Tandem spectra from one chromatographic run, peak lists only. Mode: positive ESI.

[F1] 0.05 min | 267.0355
# mz	Rel. Int.
73.047	100.0
75.027	3.4
91.058	95.5
211.028	5.3
225.042	7.4
227.022	10.8
229.001	39.2
240.947	6.8
247.013	6.7
248.990	3.1
250.971	3.2
251.005	7.4
252.983	28.8
265.020	20.7
267.035	20.0

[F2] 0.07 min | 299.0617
# mz	Rel. Int.
73.047	19.1
76.109	15.0
83.887	13.4
85.982	14.9
91.058	21.4
154.086	13.1
187.804	16.0
224.170	27.7
268.999	20.9
283.052	20.4
285.028	100.0

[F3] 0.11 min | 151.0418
# mz	Rel. Int.
73.047	34.0
75.044	45.3
77.023	19.3
81.070	16.6
91.058	31.0
93.037	21.8
93.055	39.0
93.906	17.2
95.034	19.7
95.086	53.8
105.070	20.4
109.065	24.1
109.101	37.9
123.080	19.1
151.042	100.0

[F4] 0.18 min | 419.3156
# mz	Rel. Int.
57.071	55.8
71.086	100.0
85.102	52.3
149.023	87.8

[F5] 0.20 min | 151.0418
# mz	Rel. Int.
63.019	15.4
67.055	25.8
73.047	39.6
75.026	15.1
75.097	14.5
81.070	28.0
91.058	31.1
93.055	49.8
95.034	19.7
95.086	43.4
105.070	24.6
109.064	19.2
109.102	40.2
123.081	19.1
151.042	100.0

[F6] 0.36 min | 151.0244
# mz	Rel. Int.
67.055	42.7
81.070	64.1
95.049	23.7
95.086	66.3
105.070	36.1
107.086	25.0
109.065	60.9
109.102	57.5
117.966	19.4
123.081	52.1
124.087	23.6
133.065	22.2
140.096	18.0
140.983	19.3
151.025	100.0

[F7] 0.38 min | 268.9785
# mz	Rel. Int.
50.894	2.1
53.521	2.2
74.789	2.2
78.910	2.1
118.816	2.2
132.466	2.4
156.314	2.5
224.736	2.5
268.978	100.0

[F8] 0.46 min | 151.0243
# mz	Rel. Int.
67.055	44.5
81.070	66.0
93.071	18.1
95.049	37.6
95.086	66.4
105.070	40.8
107.086	36.7
109.065	54.8
109.102	53.8
117.966	38.0
123.045	25.0
123.081	51.7
128.019	21.2
133.065	26.7
151.024	100.0

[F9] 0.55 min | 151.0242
# mz	Rel. Int.
67.055	23.2
73.047	19.4
81.070	45.7
85.902	14.9
95.050	21.9
95.086	55.2
105.070	27.2
107.086	23.0
109.065	21.8
109.101	31.4
114.072	15.2
117.966	19.1
123.081	31.0
151.025	100.0

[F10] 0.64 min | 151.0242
# mz	Rel. Int.
73.047	17.5
81.070	36.7
93.070	25.3
95.049	25.3
95.086	42.0
105.070	23.3
107.086	26.6
109.065	29.9
109.101	21.7
116.967	25.6
117.967	28.5
123.044	24.1
123.081	19.6
131.953	19.9
151.024	100.0

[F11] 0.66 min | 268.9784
# mz	Rel. Int.
73.714	1.5
99.955	1.8
130.809	1.4
267.000	2.9
268.978	100.0

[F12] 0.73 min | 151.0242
# mz	Rel. Int.
67.055	27.7
79.055	18.1
81.070	30.3
85.106	17.4
93.070	23.0
95.033	19.0
95.049	22.8
95.086	51.2
105.070	39.7
107.085	27.5
109.065	37.1
109.102	18.8
117.966	29.9
123.081	29.9
151.024	100.0

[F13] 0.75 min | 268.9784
# mz	Rel. Int.
88.896	1.6
167.909	1.6
267.000	2.6
268.978	100.0

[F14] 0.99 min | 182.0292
# mz	Rel. Int.
80.946	8.2
116.966	16.2
130.982	18.6
144.998	12.2
156.998	6.8
159.013	100.0
175.008	4.2

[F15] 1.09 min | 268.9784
# mz	Rel. Int.
61.719	2.8
63.820	2.8
176.991	3.0
224.220	3.5
268.978	100.0

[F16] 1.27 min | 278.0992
# mz	Rel. Int.
53.016	4.4
70.959	4.0
74.061	5.1
89.984	4.9
102.037	4.3
107.967	18.3
160.025	10.4
171.101	19.3
184.030	4.5
184.108	100.0
189.135	4.5
213.070	18.3
224.205	6.0
232.112	20.7
278.100	78.1

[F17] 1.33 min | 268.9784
# mz	Rel. Int.
113.017	5.1
142.062	2.4
224.198	2.9
267.000	2.7
268.978	100.0

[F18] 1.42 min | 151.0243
# mz	Rel. Int.
73.047	56.4
81.071	26.1
91.058	39.9
93.071	27.1
95.086	38.4
105.070	26.2
107.086	23.3
109.065	44.2
123.080	34.5
151.024	100.0

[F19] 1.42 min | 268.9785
# mz	Rel. Int.
54.529	2.8
59.657	2.9
138.651	2.8
162.110	3.0
249.841	2.6
268.978	100.0

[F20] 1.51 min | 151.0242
# mz	Rel. Int.
65.892	27.3
69.070	20.2
69.893	18.4
81.071	36.8
91.058	36.6
95.050	18.9
95.086	27.6
105.070	24.5
107.086	29.5
109.065	28.8
109.102	28.2
112.068	18.2
116.967	20.8
123.081	36.6
151.024	100.0

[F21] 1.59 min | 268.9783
# mz	Rel. Int.
65.249	2.3
224.192	4.0
266.996	4.3
268.978	100.0

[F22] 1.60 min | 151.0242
# mz	Rel. Int.
67.055	27.1
81.070	36.1
91.058	33.6
105.070	23.8
107.086	26.6
109.066	25.7
123.080	24.4
151.024	100.0

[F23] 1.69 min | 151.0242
# mz	Rel. Int.
81.070	24.5
91.058	20.6
95.049	27.3
95.086	58.7
105.070	19.3
107.086	28.2
109.065	42.0
109.102	23.4
117.966	29.0
123.081	22.9
128.019	21.9
151.024	100.0

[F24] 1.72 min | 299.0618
# mz	Rel. Int.
62.710	3.8
72.869	4.1
85.337	6.0
99.345	4.7
121.255	4.3
138.437	4.6
221.321	9.6
283.031	12.3
285.026	12.9
299.061	100.0

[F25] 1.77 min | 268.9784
# mz	Rel. Int.
65.920	2.6
66.542	2.1
76.645	2.4
142.362	2.6
153.440	2.4
224.198	4.2
268.978	100.0

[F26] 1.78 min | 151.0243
# mz	Rel. Int.
73.047	26.5
74.077	19.3
81.070	43.9
93.070	27.5
95.049	22.4
109.065	46.5
109.101	26.4
117.966	27.1
151.024	100.0

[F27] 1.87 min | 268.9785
# mz	Rel. Int.
217.833	2.7
224.202	3.4
267.000	2.9
268.978	100.0

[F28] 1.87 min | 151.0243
# mz	Rel. Int.
79.055	21.0
91.058	25.5
95.086	62.4
107.086	24.4
109.065	37.4
116.967	25.4
117.966	28.1
123.081	37.2
128.019	32.1
143.024	24.9
151.025	100.0

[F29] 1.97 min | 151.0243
# mz	Rel. Int.
78.902	19.4
81.070	29.5
95.086	43.7
105.070	30.2
107.086	31.7
109.065	40.2
116.966	19.5
117.966	32.3
123.081	36.6
133.063	19.6
151.024	100.0

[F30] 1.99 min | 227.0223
# mz	Rel. Int.
86.097	56.1
227.022	100.0

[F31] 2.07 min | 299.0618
# mz	Rel. Int.
90.040	4.0
91.058	6.6
93.984	4.4
105.886	3.5
122.134	3.5
136.075	6.7
186.187	3.4
224.930	4.2
266.998	6.1
283.029	16.9
285.028	11.0
299.062	100.0

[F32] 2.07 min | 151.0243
# mz	Rel. Int.
67.055	26.9
73.048	15.7
81.071	13.3
87.092	14.5
95.086	38.8
105.070	17.5
107.086	14.8
109.065	21.3
117.967	25.0
151.024	100.0

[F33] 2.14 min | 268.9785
# mz	Rel. Int.
146.821	2.7
220.174	4.1
220.196	5.1
268.978	100.0

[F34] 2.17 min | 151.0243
# mz	Rel. Int.
81.070	39.7
95.086	37.4
105.070	29.7
109.065	26.2
116.966	31.5
151.024	100.0

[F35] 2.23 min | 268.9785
# mz	Rel. Int.
71.086	2.1
147.066	2.2
220.191	7.0
268.978	100.0

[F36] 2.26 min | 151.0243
# mz	Rel. Int.
66.932	18.6
89.106	20.8
95.086	54.4
105.070	23.8
116.966	24.4
117.966	32.7
123.080	30.1
151.024	100.0

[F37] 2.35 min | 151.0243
# mz	Rel. Int.
58.072	16.0
81.071	36.5
95.086	23.7
105.070	28.0
109.065	21.3
116.967	19.0
123.080	18.0
151.024	100.0

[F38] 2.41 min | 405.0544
# mz	Rel. Int.
52.068	5.3
94.053	4.2
114.037	7.0
145.043	7.4
146.009	7.1
199.036	12.0
224.186	8.1
227.031	14.1
230.041	6.9
231.007	13.6
248.035	5.2
259.002	11.2
276.028	4.2
303.326	4.5
359.067	6.7
405.054	100.0

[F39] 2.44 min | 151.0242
# mz	Rel. Int.
61.974	20.8
81.070	32.5
95.086	45.7
105.070	42.3
109.065	35.5
117.966	26.1
123.080	27.0
151.024	100.0

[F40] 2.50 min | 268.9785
# mz	Rel. Int.
75.972	2.5
90.894	2.5
104.922	2.2
167.199	2.7
209.199	2.7
220.178	2.9
220.199	5.6
267.000	4.3
268.978	100.0

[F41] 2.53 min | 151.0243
# mz	Rel. Int.
51.961	15.9
61.031	16.5
65.991	17.7
81.071	21.5
92.922	15.1
95.049	18.3
95.086	28.1
107.086	20.1
109.065	20.2
109.102	15.1
117.967	19.8
123.080	24.2
143.825	16.0
151.024	100.0

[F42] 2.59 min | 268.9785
# mz	Rel. Int.
51.230	2.3
62.237	2.3
67.243	2.5
76.466	2.7
76.584	2.7
116.164	2.5
124.743	2.8
166.636	3.1
215.341	2.5
220.186	7.2
268.978	100.0

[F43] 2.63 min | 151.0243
# mz	Rel. Int.
75.045	21.1
81.070	22.7
93.038	17.0
95.086	35.8
101.979	14.3
105.070	15.2
109.065	24.9
117.967	17.8
123.081	18.6
123.964	15.5
128.019	29.0
151.024	100.0

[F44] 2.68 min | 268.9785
# mz	Rel. Int.
74.399	2.3
128.334	2.6
220.187	5.5
266.998	3.5
268.978	100.0

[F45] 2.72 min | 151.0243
# mz	Rel. Int.
81.071	47.6
95.086	30.4
102.121	24.5
105.070	37.3
109.065	47.6
109.101	47.3
117.967	37.3
123.081	30.8
128.020	36.7
151.025	100.0

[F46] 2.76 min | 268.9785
# mz	Rel. Int.
90.899	2.3
145.872	2.7
224.189	3.9
268.978	100.0

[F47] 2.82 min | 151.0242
# mz	Rel. Int.
63.954	24.6
72.068	28.7
81.070	47.6
95.086	46.1
107.085	55.1
109.065	36.1
109.102	33.6
117.966	32.4
128.019	37.5
135.885	27.0
140.984	30.0
151.024	100.0

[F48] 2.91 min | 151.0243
# mz	Rel. Int.
67.055	20.7
81.071	24.4
93.070	17.5
95.086	36.3
109.065	21.3
109.102	21.9
117.967	36.8
123.081	20.4
124.076	20.3
151.025	100.0

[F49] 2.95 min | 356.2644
# mz	Rel. Int.
57.071	10.8
62.046	4.3
73.048	13.8
74.097	100.0
91.058	26.0
108.027	4.8
111.084	5.0
224.195	7.8
249.183	4.8
286.010	13.2

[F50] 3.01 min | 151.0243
# mz	Rel. Int.
81.070	20.6
95.086	43.7
105.070	27.1
107.085	35.6
109.065	25.6
151.024	100.0

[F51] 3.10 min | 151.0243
# mz	Rel. Int.
59.080	27.1
75.027	21.8
81.071	49.6
95.086	50.8
107.086	32.8
109.065	48.8
109.102	33.8
117.966	30.6
122.847	23.9
123.081	32.3
128.019	45.8
142.011	26.4
151.025	100.0

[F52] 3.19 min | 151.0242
# mz	Rel. Int.
67.055	27.0
81.070	34.5
95.086	30.5
105.070	34.5
109.065	35.4
109.101	33.3
113.974	17.3
116.966	26.8
117.966	21.6
123.080	40.1
133.101	21.6
151.024	100.0

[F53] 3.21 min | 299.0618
# mz	Rel. Int.
50.972	5.3
283.030	17.3
285.028	19.0
299.062	100.0

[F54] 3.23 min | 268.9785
# mz	Rel. Int.
58.886	2.7
73.047	2.8
95.454	3.5
202.689	2.8
224.191	3.2
232.639	2.7
259.357	3.7
268.978	100.0

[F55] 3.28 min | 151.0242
# mz	Rel. Int.
69.079	19.3
77.070	26.3
81.070	29.6
95.086	43.6
95.942	24.9
105.070	21.7
107.086	32.3
109.065	49.1
109.101	32.3
117.966	26.0
123.080	23.4
127.833	22.8
151.024	100.0

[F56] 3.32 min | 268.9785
# mz	Rel. Int.
58.824	2.8
88.319	3.0
102.595	2.8
120.718	2.6
219.270	2.9
224.197	5.3
268.978	100.0

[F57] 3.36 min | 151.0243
# mz	Rel. Int.
67.055	23.1
81.070	20.4
95.086	47.4
105.070	28.1
107.085	31.4
109.065	36.2
117.966	25.2
123.081	47.9
128.020	34.9
151.024	100.0

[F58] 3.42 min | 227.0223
# mz	Rel. Int.
86.097	31.3
193.150	15.9
208.941	21.0
227.019	100.0

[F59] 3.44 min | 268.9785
# mz	Rel. Int.
89.909	3.1
117.985	3.3
136.993	3.4
224.180	3.7
268.978	100.0

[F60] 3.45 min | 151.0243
# mz	Rel. Int.
81.070	44.3
95.086	31.7
96.082	21.3
105.070	39.3
107.086	34.7
109.065	39.6
123.080	28.4
128.019	26.3
140.984	23.8
146.029	22.0
151.024	100.0

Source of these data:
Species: Stanieria cyanosphaera SAG 33.87
Mass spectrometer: Q Exactive HF
Sample: extract: solid-phase extraction of supernatant; method: C18 reverse phase, positive ESI, Q Exactive HF; material: culture supernatant (SPE)
Project: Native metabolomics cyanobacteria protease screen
